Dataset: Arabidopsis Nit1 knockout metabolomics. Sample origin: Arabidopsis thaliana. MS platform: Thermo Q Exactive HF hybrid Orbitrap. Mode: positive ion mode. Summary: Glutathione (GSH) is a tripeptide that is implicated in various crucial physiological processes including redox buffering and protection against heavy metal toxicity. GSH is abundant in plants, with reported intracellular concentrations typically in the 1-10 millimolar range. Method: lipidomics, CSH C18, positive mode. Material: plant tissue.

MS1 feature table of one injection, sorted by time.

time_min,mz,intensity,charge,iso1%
10.61,790.7446,1.4e6,1,68
10.61,795.7003,6.8e5,1,77
10.61,216.9230,6.8e5,-,-
10.62,413.2667,1.8e6,1,27
10.62,302.1449,1.4e6,-,-
10.62,214.1014,1.3e6,-,-
10.63,816.7609,1.6e6,1,62
10.63,821.7158,6.4e5,1,59
10.64,409.3834,1.5e6,1,33
10.64,782.7607,1.1e6,1,56
10.64,787.7161,6.7e5,1,61
10.64,131.1625,2.5e6,-,-
10.64,410.7784,8.0e5,-,-
10.64,392.7786,7.0e5,1,13
10.65,749.6241,8.8e5,1,73
10.66,1027.8464,1.6e6,1,68
10.67,1022.8913,3.6e6,1,73
10.67,847.7315,2.5e6,1,62
10.67,784.5496,1.0e6,1,41
10.67,425.8018,6.4e5,2,58
10.68,411.2802,5.1e5,2,33
10.70,1073.9999,1.9e6,1,86
10.70,173.6595,1.8e6,-,-
10.70,715.5799,1.6e6,1,48
10.70,285.2580,1.6e6,1,21
10.70,299.2737,1.3e6,1,10
10.70,952.8335,1.2e6,1,60
10.70,173.6643,1.1e6,-,-
10.70,562.5358,1.1e6,1,41
10.70,243.2110,1.1e6,-,-
10.70,257.2266,1.1e6,-,-
10.70,175.1488,1.0e6,-,-
10.70,677.6244,1.0e6,1,66
10.70,161.1326,9.9e5,-,-
10.70,135.1170,9.6e5,-,-
10.70,147.1171,9.5e5,-,-
10.70,173.9102,9.4e5,-,-
10.70,1004.8424,9.1e5,-,-
10.70,313.2896,6.3e5,-,-
10.70,203.1796,6.2e5,-,-
10.70,173.9151,5.5e5,-,-
10.70,217.1952,5.3e5,-,-
10.70,721.6618,5.2e5,-,-
10.70,414.4095,5.0e5,-,-
10.70,532.4402,4.9e5,-,-
10.72,327.3049,6.6e5,-,-
10.72,132.1384,5.8e5,-,-
10.73,778.7446,1.3e6,1,55
10.73,795.6997,6.2e5,1,67
10.75,131.1625,2.4e6,-,-
10.75,824.7710,7.1e5,1,47
10.76,747.6089,1.5e6,1,54
10.76,885.7471,8.8e5,1,80
10.76,613.5717,5.9e5,1,53
10.77,997.7997,2.6e6,1,69
10.77,850.7871,1.5e6,1,55
10.77,395.3677,8.7e5,-,-
10.77,808.5500,5.0e5,-,-
10.80,876.8029,3.6e6,1,63
10.80,881.7572,1.1e6,1,72
10.80,749.6962,9.5e5,-,-
10.80,411.3995,6.4e5,1,34
10.82,907.7738,4.8e6,1,58
10.82,409.3834,1.9e6,1,30
10.82,878.8096,8.0e5,-,-
10.82,750.7004,5.0e5,-,-
10.82,933.7896,4.5e6,-,-
10.82,830.7763,2.9e6,1,64
10.85,130.1614,5.4e5,-,-
10.85,934.7931,3.1e6,1,31
10.86,848.5817,1.1e6,1,52
10.86,990.8649,6.4e5,1,78
10.86,132.1385,5.8e5,-,-
10.87,424.7941,2.9e6,2,58
10.88,954.8499,5.2e6,1,73
10.88,163.1330,1.8e6,-,-
10.89,959.8053,2.3e6,1,70
10.90,411.7863,1.1e6,2,44
10.91,144.1749,6.6e5,-,-
10.92,701.6220,7.9e5,1,52
10.93,983.8204,8.7e5,1,84
10.94,978.8651,3.6e6,1,78
10.94,696.6670,9.0e5,1,67
10.95,868.8287,1.0e6,-,-
10.95,409.3835,7.6e5,1,30
10.95,939.9123,7.5e5,1,78
10.95,890.7634,5.3e5,1,56
10.95,129.1024,5.4e5,-,-
10.95,915.7853,5.3e5,1,16
10.96,910.8300,3.3e6,-,-
10.96,214.1016,1.3e6,-,-
10.97,423.3991,1.0e6,1,45
10.98,913.7788,2.2e6,1,74
10.98,613.5717,1.2e6,1,56
10.98,403.7708,9.6e5,2,57
10.98,911.8335,7.3e5,-,-
10.99,830.7763,2.7e6,1,57
10.99,806.5345,1.3e6,1,61
10.99,835.7317,4.9e5,1,79
11.00,784.5501,5.3e5,1,46
